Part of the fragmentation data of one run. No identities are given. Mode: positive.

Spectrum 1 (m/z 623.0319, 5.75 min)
269.9236 (5)
289.9317 (6)
290.9146 (4)
329.9500 (4)
331.9438 (12)
351.9516 (9)
353.9482 (5)
393.9637 (24)
395.9604 (5)
413.9709 (13)
415.9658 (14)
455.9824 (19)
457.9800 (5)
475.9904 (24)
477.9855 (36)
540.0038 (100)
541.0057 (10)
558.0140 (33)
623.0317 (95)

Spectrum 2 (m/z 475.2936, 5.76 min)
130.9758 (3)
147.0905 (5)
251.0318 (100)
252.0343 (12)
253.0399 (4)
269.0451 (3)
307.0977 (81)
308.1009 (24)
309.1060 (5)
363.1631 (72)
364.1652 (16)

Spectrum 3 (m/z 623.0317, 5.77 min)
125.9644 (5)
269.9231 (5)
287.9343 (5)
289.9323 (7)
329.9475 (4)
331.9447 (12)
333.9403 (5)
351.9503 (9)
353.9464 (5)
373.9557 (4)
393.9639 (22)
395.9585 (4)
413.9709 (14)
415.9661 (12)
455.9822 (21)
457.9773 (6)
475.9897 (23)
477.9852 (41)
540.0040 (100)
541.0070 (9)
558.0148 (34)
623.0313 (85)

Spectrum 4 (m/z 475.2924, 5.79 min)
251.0315 (100)
252.0346 (26)
307.0967 (82)
308.1024 (32)
309.1033 (4)
363.1637 (77)
364.1663 (22)
419.2214 (11)
433.2290 (4)
473.3196 (6)

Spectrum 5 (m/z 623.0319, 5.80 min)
245.9214 (4)
269.9225 (5)
289.9305 (7)
290.9146 (5)
331.9437 (14)
349.9542 (4)
351.9517 (8)
353.9463 (5)
373.9556 (4)
393.9636 (22)
395.9608 (5)
413.9706 (15)
415.9669 (14)
455.9821 (21)
457.9807 (7)
475.9901 (25)
477.9846 (38)
478.9848 (4)
540.0042 (100)
541.0049 (10)
558.0142 (32)
623.0312 (95)

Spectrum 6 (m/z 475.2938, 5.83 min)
147.0936 (5)
200.9337 (2)
251.0320 (100)
252.0365 (11)
253.0386 (3)
307.0980 (100)
308.1021 (17)
325.1098 (3)
363.1638 (68)
364.1646 (19)
365.1694 (4)
419.2276 (3)
420.2365 (2)

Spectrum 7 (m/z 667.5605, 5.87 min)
70.0284 (14)
107.0605 (5)
115.0580 (100)
116.0427 (23)
116.0610 (10)
133.0676 (7)
159.0508 (6)
197.1130 (8)
305.2781 (6)
306.2727 (6)
333.2823 (10)
351.2919 (38)
352.2755 (34)
353.2787 (7)
363.1603 (9)
369.3029 (36)
370.3053 (11)
388.3100 (6)
667.5616 (55)

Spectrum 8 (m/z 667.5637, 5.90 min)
70.0298 (12)
115.0578 (100)
116.0430 (26)
159.0527 (10)
197.1120 (8)
255.2370 (6)
305.2874 (6)
333.2789 (22)
351.2908 (78)
352.2800 (41)
353.2828 (8)
369.3027 (60)
370.3048 (17)
371.3062 (5)
387.3153 (8)
519.2507 (9)
667.5656 (76)

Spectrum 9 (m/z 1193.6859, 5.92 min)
357.2276 (1)
358.2310 (1)
385.2266 (1)
499.2958 (1)
500.2996 (1)
501.3075 (1)
571.3301 (1)
610.3246 (1)
742.4820 (1)
743.4670 (1)
809.4677 (1)
1094.6205 (1)
1127.6821 (1)
1172.7123 (1)
1193.6858 (100)

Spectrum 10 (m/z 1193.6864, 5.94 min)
357.2331 (1)
358.2293 (1)
385.2272 (1)
499.3018 (1)
500.2932 (1)
610.3310 (1)
742.4814 (1)
770.4721 (1)
1193.6857 (100)

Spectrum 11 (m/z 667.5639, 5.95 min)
115.0578 (100)
116.0424 (15)
116.0577 (12)
133.0707 (17)
159.0527 (12)
229.1346 (7)
237.2049 (9)
311.2797 (5)
333.2807 (25)
334.2805 (7)
351.2916 (63)
352.2771 (47)
353.2756 (12)
369.3044 (67)
370.3049 (11)
387.3151 (5)
473.2804 (6)
667.5637 (71)

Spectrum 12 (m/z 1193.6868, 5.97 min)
357.2290 (4)
1193.6888 (100)

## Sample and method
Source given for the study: Skin microbe isolates
MS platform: impact HD
Extract: SPE HLB, 100% MeOH elution
Setting: human skin isolate
Medium: TSB
Material: culture extract of skin isolate
Title: Human Skin Microbiome Isolates
Accession: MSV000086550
